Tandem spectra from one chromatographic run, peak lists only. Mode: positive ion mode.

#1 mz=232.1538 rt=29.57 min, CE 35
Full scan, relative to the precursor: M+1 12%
84.9477 37
172.9389 100

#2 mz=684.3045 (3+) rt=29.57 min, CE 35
291.9294 5
587.1417 5
654.1323 25
734.9387 10
799.5997 14
880.4528 61
1805.1410 5
1842.4769 5
1844.4816 33
1856.2802 31
1897.8826 5
1903.2405 38
1910.7023 6
1925.2352 11
1934.7629 7
1943.1642 10
1951.1320 9
1951.7850 17
1956.4841 11
1958.0535 15
1958.7150 6
1973.7020 21
1976.2028 22
1978.2820 11
1980.3497 89
1983.1385 6
1984.1027 39
1986.7521 100
1988.7465 7
1989.5018 9
1991.5802 52
1992.4537 5
1994.6077 28
1995.8451 5
1998.7888 16
1999.4578 7

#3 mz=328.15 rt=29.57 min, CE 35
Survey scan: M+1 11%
104.0372 30
184.1118 48
233.9277 3
310.1657 100
319.8702 6

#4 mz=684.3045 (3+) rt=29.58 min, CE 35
274.1473 6
548.1833 5
587.3925 9
654.2033 19
663.8285 5
734.9479 13
799.4518 19
880.4086 85
881.0255 36
1822.6017 17
1847.8085 36
1854.8059 9
1899.7751 41
1920.8710 6
1925.5397 41
1935.2389 6
1945.2800 6
1951.6324 5
1953.9119 5
1957.4474 39
1960.8278 6
1961.9501 100
1963.3339 18
1964.0067 21
1968.2758 18
1974.4197 35
1976.3527 6
1984.9789 11
1986.8586 11
1989.6350 45
1990.6771 27
1993.5983 7
1996.8844 8
1997.6580 5
1998.2893 71
1999.7844 8

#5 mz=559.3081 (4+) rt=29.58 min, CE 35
431.9175 12
437.4694 4
506.8740 6
522.4894 9
526.7419 23
546.6290 5
549.6102 12
550.3211 11
550.9449 12
583.0883 64
620.7379 53
621.4680 7
658.8522 45
659.8679 7
695.6788 6
696.4689 5
701.4584 80
702.0619 100
1836.7263 7
1847.0956 4
1850.1163 6
1870.5695 9
1895.7898 11
1928.8969 25
1932.7069 30
1936.9733 10
1951.3824 10
1952.5887 7
1964.6295 5
1967.0863 35
1971.0530 18
1980.3314 6
1984.3939 9
1987.5946 5
1990.9816 4
1992.9388 11

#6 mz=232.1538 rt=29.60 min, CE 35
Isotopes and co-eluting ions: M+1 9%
84.8753 40
172.9476 100

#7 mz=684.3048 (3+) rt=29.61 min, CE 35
274.0833 9
552.5400 7
587.3251 19
653.7805 10
734.8776 28
735.4993 11
799.5032 29
800.1615 10
880.6799 90
881.5432 29
1784.4708 9
1816.6862 7
1875.2797 21
1882.4445 23
1889.2440 11
1891.8527 7
1907.2001 26
1911.9890 7
1927.2926 15
1928.6785 33
1929.3752 14
1936.2892 15
1947.0984 9
1955.8546 8
1964.7050 100
1968.7151 10
1973.7980 31
1975.8645 60
1978.9415 11
1981.0875 8
1982.8713 64
1986.0424 7
1991.2667 32
1995.7299 16
1997.1708 17
1999.4108 7

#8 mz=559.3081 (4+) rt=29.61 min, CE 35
376.0817 3
431.8785 10
472.3154 4
489.1988 3
526.6910 26
550.0823 9
550.9034 8
583.0151 65
620.6678 50
653.3793 5
658.7548 39
659.5335 4
695.4848 3
701.7850 100
702.7073 3
1861.7219 4
1901.0798 10
1911.7540 5
1921.6549 9
1940.5267 5
1944.4729 11
1948.5764 16
1974.0338 11
1976.7826 10
1979.6570 13
1983.6150 4
1985.2181 34
1991.2820 9
1994.6677 6
1998.7952 10

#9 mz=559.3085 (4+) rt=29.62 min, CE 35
431.8057 21
497.8428 5
507.1126 12
526.3953 17
549.9551 15
583.0159 44
620.8145 59
658.5541 32
659.1880 13
695.9355 7
701.8548 100
703.9061 4
1871.0330 10
1872.8412 9
1880.2605 6
1912.4202 14
1926.4762 5
1927.3590 22
1928.5852 8
1935.6698 3
1938.7034 5
1955.1466 83
1956.5973 4
1962.9186 41
1967.1815 26
1972.6549 55
1975.1843 8
1979.3380 3
1985.0404 4
1990.4597 44
1992.2943 8

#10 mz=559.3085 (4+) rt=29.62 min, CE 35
431.8647 9
489.3214 3
506.8417 11
526.8812 35
550.0500 10
551.0269 30
582.8031 33
583.4414 35
620.7805 64
621.6585 10
647.1655 5
653.3566 4
658.4400 20
659.0757 44
695.6404 3
696.3195 4
701.7016 100
702.3218 39
1826.3146 5
1877.4379 3
1883.3881 3
1884.2664 5
1893.3645 14
1900.4357 11
1905.0570 13
1937.2756 4
1937.9695 4
1957.8080 42
1959.6750 13
1968.2577 3
1975.3704 3
1985.3992 3
1988.8624 55
1994.0199 17
1998.9045 4

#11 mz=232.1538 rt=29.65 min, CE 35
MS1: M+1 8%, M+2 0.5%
172.9411 100

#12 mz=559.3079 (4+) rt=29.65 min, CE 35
432.2076 14
526.4112 11
550.7404 10
582.9777 26
583.6420 29
620.5153 41
621.5545 10
658.5146 9
701.8294 100
702.6271 22
1848.5018 8
1910.4623 25
1935.6044 9
1939.6644 17
1943.8458 49
1944.6742 40
1946.5782 11
1952.3414 54
1954.6412 76
1958.4968 9
1960.7893 27
1962.8607 30
1967.2229 13
1971.1443 70
1973.0785 21
1976.7156 10
1978.8884 8
1980.3439 34
1986.0963 10
1986.9451 66
1989.6365 14
1990.7406 12
1993.6716 35
1994.6721 46
1995.3704 21
1999.7450 12

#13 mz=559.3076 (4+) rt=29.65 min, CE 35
454.2506 3
472.2627 4
489.1269 4
506.9476 8
522.5936 3
526.6149 11
548.3472 3
550.1049 12
582.9376 44
583.7215 4
620.7425 41
647.3809 7
658.6385 31
695.8440 12
701.7325 100
1871.7682 3
1930.2019 6
1936.0167 8
1957.8669 4
1980.4159 6
1981.7391 8
1984.3967 6
1990.3259 4
1994.4167 4

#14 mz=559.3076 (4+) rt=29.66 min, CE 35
472.4034 4
489.1297 3
506.9426 7
526.6152 21
527.2828 5
550.1335 13
551.0154 10
583.1182 48
584.1068 4
620.7396 42
658.7977 35
701.9026 100
1827.2585 4
1857.8212 3
1898.7255 9
1920.1140 10
1926.2013 8
1934.3302 3
1939.3226 3
1947.0795 5
1949.2909 7
1952.9753 6
1955.3351 3
1965.6559 5
1967.1843 6
1967.9270 8
1979.4323 18
1981.7576 13
1994.0789 3
1995.5017 22
1996.8888 3
1998.5162 4

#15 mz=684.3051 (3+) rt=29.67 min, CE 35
653.8765 13
735.0016 40
735.6144 8
799.4343 18
880.5142 58
881.1963 19
1833.3180 11
1842.6573 16
1846.6545 10
1862.4042 25
1877.2728 9
1897.6248 13
1899.9393 7
1924.5140 25
1930.0950 7
1934.6085 14
1936.0803 33
1938.0417 22
1950.2755 13
1954.6161 44
1958.0524 10
1959.3044 100
1961.7618 25
1962.7562 7
1972.3168 8
1973.8639 18
1978.1876 39
1979.1160 10
1980.6525 8
1982.8010 21
1984.2043 7
1991.4182 84
1994.6331 17
1995.8827 82
1997.0795 85
1998.2218 8

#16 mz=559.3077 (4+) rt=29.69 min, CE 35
506.9689 3
583.4089 6
620.5672 6
658.4697 4
701.7501 15
1905.7889 6
1958.2488 41
1972.7511 5
1977.2372 4
1979.4601 100
1992.6243 7
1993.7086 30
1996.0446 8

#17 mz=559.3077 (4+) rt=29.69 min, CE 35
432.0407 3
472.4063 3
506.9031 5
526.6475 16
544.1092 5
548.0783 3
550.2087 13
551.0157 10
583.1042 38
620.8397 49
658.5619 15
659.3868 11
695.8549 5
701.3546 14
701.9637 100
1946.2853 18
1953.7194 7
1963.7898 4
1982.5004 9
1983.8876 5
1987.1122 7
1990.1901 3
1997.8649 17
1998.8473 5

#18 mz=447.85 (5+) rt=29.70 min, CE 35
380.5179 7
412.7163 33
426.2158 3
433.1570 6
434.0332 3
437.3569 38
438.0509 6
466.3170 3
469.8131 5
489.2628 11
506.8280 7
522.3232 12
526.6434 28
544.3436 10
549.9903 37
551.0242 7
555.1915 4
582.8484 8
583.6555 3
588.2962 3
620.8413 9
1876.3143 4
1912.6887 5
1916.3204 6
1938.7057 9
1955.7697 5
1966.8370 9
1969.6852 16
1973.9084 100
1978.6218 6
1980.6129 13
1983.0201 11
1984.9680 4
1997.0300 32
1997.9020 9

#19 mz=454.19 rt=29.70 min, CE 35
204.1001 100
249.1950 4
278.8925 5
308.2814 5
333.3004 11
371.9121 19
388.3829 22
389.4119 5
400.4014 24
424.3017 7
435.7636 93
436.4172 5
440.0777 41
441.7609 55

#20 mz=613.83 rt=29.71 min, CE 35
410.1877 49
518.1190 81
595.0522 100

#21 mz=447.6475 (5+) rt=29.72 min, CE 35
373.5073 15
380.6513 17
408.6259 7
412.6154 24
413.2999 15
437.4424 72
489.2906 11
489.9812 9
494.3321 7
506.9816 12
522.2241 42
526.5876 44
549.9863 100
555.4236 13
577.2878 14
582.8240 9
588.3412 9
620.7039 18
1824.9276 8
1888.7396 21
1929.5712 16
1941.7092 21
1952.2654 10
1958.4515 34
1962.5876 10
1965.0055 15
1970.9895 9
1979.2833 7
1980.2076 8
1981.3890 78
1983.6414 28
1986.3689 9
1988.6292 76
1989.3571 9
1996.1868 17
1999.0363 57

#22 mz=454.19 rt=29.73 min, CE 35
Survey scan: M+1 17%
138.0207 6
204.1691 100
233.2184 6
245.0766 8
339.3186 24
361.9247 7
419.3825 7
421.2737 19
434.0262 7
436.1034 50
445.3972 24
452.1954 11

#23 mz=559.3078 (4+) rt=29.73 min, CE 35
431.9606 8
506.9853 4
526.5529 12
546.7546 3
550.2200 7
550.9209 5
583.1132 34
620.8102 36
658.7291 27
701.8657 100
1863.2103 15
1933.9142 4
1998.6835 6

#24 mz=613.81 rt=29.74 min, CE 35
316.6466 99
572.4166 68
610.7780 100

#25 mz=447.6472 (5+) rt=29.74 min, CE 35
380.3081 15
405.3722 5
412.7694 36
422.9360 5
430.4159 5
431.6464 4
437.3253 41
461.2541 4
466.2083 5
469.9752 4
489.2217 7
514.8487 4
521.8884 4
526.6463 20
544.3223 8
549.9277 40
588.3492 4
620.7189 4
1886.4486 100
1904.8771 6
1916.6766 5
1927.8728 13
1929.0012 13
1938.3875 5
1948.9720 5
1954.3323 13
1956.0374 6
1960.4841 9
1968.5490 17
1969.4420 13
1981.6130 8
1985.3420 20
1987.0460 21
1988.5272 10
1992.1554 11
1998.8585 5

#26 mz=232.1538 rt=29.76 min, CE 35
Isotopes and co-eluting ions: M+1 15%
145.1153 4
173.0110 63
173.9688 100
191.9000 24
209.7971 4

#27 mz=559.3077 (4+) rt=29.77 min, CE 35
431.8740 4
472.3591 4
489.2791 3
526.6133 16
550.1507 7
551.0163 12
582.9554 39
583.7468 11
620.8281 37
658.9348 28
696.0938 9
701.2986 5
701.9119 100
1885.5090 4
1895.1686 23
1931.8126 8
1959.3938 15
1971.8907 5
1984.1531 6

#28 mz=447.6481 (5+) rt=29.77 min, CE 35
380.1758 15
412.7116 44
425.8193 8
430.5331 10
431.7155 9
432.9956 5
435.3742 7
437.3685 67
438.0893 9
470.0004 8
489.3778 31
507.1821 8
522.1266 28
526.5366 44
549.4055 6
550.0228 100
555.4383 9
588.4872 5
620.5521 8
658.7704 10
717.3770 8
1876.2610 6
1895.0880 21
1905.6014 6
1940.8966 6
1943.3840 14
1946.3239 17
1948.8347 5
1969.0833 7
1977.3356 6
1978.9182 40
1988.0695 9
1989.9739 20
1991.7889 13
1997.8137 76
1998.6696 7

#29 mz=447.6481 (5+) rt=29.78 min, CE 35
286.5505 11
380.3391 29
405.4937 7
412.6967 55
413.2970 7
426.1101 7
431.3908 11
432.8273 11
437.2776 75
438.3573 15
489.2065 15
490.2117 7
494.2630 16
498.9416 6
507.2149 12
522.2244 37
526.5043 44
527.1771 9
541.9647 10
544.3900 10
549.9771 85
571.3375 7
583.0202 17
620.8404 9
1878.3074 9
1900.9362 24
1926.7411 86
1942.7766 100
1957.3264 12
1960.4796 9
1961.5182 16
1969.3210 25
1974.7201 9
1980.1580 9
1985.1224 43
1986.4221 63

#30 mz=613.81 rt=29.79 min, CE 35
268.1277 24
330.0199 12
394.8444 46
442.8323 44
493.2549 10
559.1301 74
586.7198 100
595.2913 6
596.1594 38
597.4770 15
605.6304 23

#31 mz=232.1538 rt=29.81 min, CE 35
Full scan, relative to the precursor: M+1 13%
84.9107 27
85.8683 13
173.0864 52
174.0290 100
191.9141 31
215.1457 7

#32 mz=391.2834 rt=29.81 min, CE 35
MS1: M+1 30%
149.0832 100
244.8341 44
260.8267 22
278.8343 18
279.9083 70
346.7939 19
372.4015 9

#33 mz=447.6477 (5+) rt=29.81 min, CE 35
380.5760 17
412.6593 39
430.2886 10
435.7003 10
437.2988 43
438.2552 7
489.2936 11
507.2800 13
522.7073 6
526.4991 48
527.3479 6
549.9183 46
551.0732 11
571.1663 6
577.0948 6
1894.4215 25
1933.3260 23
1936.4314 10
1938.2834 100
1943.3798 8
1945.6570 16
1959.1584 17
1960.6820 11
1962.6268 7
1966.4659 11
1970.2906 7
1974.4225 6
1975.2717 8
1980.4113 39
1985.4080 10
1990.8336 13
1991.5134 42
1992.2238 20
1994.3585 54
1995.1442 12
1997.9464 6

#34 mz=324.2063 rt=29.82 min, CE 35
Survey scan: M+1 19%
213.1889 4
268.1459 31
269.1588 100
270.9870 7
288.8226 30
307.1165 6

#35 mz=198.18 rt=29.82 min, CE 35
66.9264 39
68.9569 61
70.8807 14
77.0000 5
78.8959 25
80.9370 65
82.9891 85
85.9782 30
93.0758 70
95.0968 37
97.0601 100
99.0401 3
100.1078 11
102.1172 4
107.0836 43
109.0250 11
110.1372 6
111.0751 31
114.0185 59
116.1485 13
120.9585 66
123.0912 16
124.0059 12
125.0792 45
128.0233 71
135.0670 42
138.9067 5
140.0463 6
152.0555 23
156.1385 37
157.0477 15
160.8829 6
178.1771 5
180.1835 70

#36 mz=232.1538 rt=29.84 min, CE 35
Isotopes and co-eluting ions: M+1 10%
84.9370 34
172.9905 45
174.0505 100
186.9814 3
191.8224 55
214.9982 5
217.9274 5

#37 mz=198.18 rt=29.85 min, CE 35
66.9710 16
68.9696 60
72.0105 27
79.0316 47
80.9299 55
82.9032 100
83.9854 14
84.9739 5
85.9386 15
91.0388 12
92.8689 64
94.9227 57
96.0896 25
96.9844 100
100.0439 48
105.0924 17
107.0630 84
109.0128 23
110.9748 48
114.0868 19
115.0173 8
121.0159 75
123.0645 6
124.1627 4
125.1685 28
128.1116 33
134.9453 29
138.1053 10
139.1227 11
141.9634 17
156.9862 65
162.8935 50
177.0125 10
180.1961 92
181.0071 30

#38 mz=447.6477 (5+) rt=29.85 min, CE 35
380.3199 6
412.6803 17
421.4098 3
430.5002 8
437.3939 52
469.9215 10
489.1425 10
494.3069 5
519.4953 4
522.0280 15
526.6684 32
544.1181 4
549.9183 33
582.9423 15
587.7726 3
620.7209 5
658.5453 4
1824.8459 32
1845.0819 3
1929.9308 15
1956.7804 9
1961.2838 38
1963.1136 6
1974.0852 100
1976.5667 11
1981.4135 6
1984.6409 13
1985.2948 35
1986.7870 9
1987.6218 13
1988.5363 22
1989.3036 3
1990.0778 5
1992.2340 15
1993.1903 20
1998.2107 6

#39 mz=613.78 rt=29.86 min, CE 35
490.8611 100
493.2257 41
530.8266 66
535.2232 26
575.4868 55
581.2988 88

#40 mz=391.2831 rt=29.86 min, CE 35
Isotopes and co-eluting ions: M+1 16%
148.8662 100
149.9685 70
166.9197 45
167.9258 10
193.1311 7
251.1572 7
259.1229 13
260.9492 14
261.8318 16
279.0218 16
280.0317 84
291.9820 7
328.0200 15
330.1252 8
330.8465 9
332.8314 11
348.6840 20
351.0539 12
357.8915 20
375.3296 8
381.2493 6
383.3964 32

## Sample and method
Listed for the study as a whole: food metagenome, blank sample
MS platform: LTQ-FT (Thermo Fisher Scientific)
Sample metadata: food: Liquid milk; organism: food metagenome
Project: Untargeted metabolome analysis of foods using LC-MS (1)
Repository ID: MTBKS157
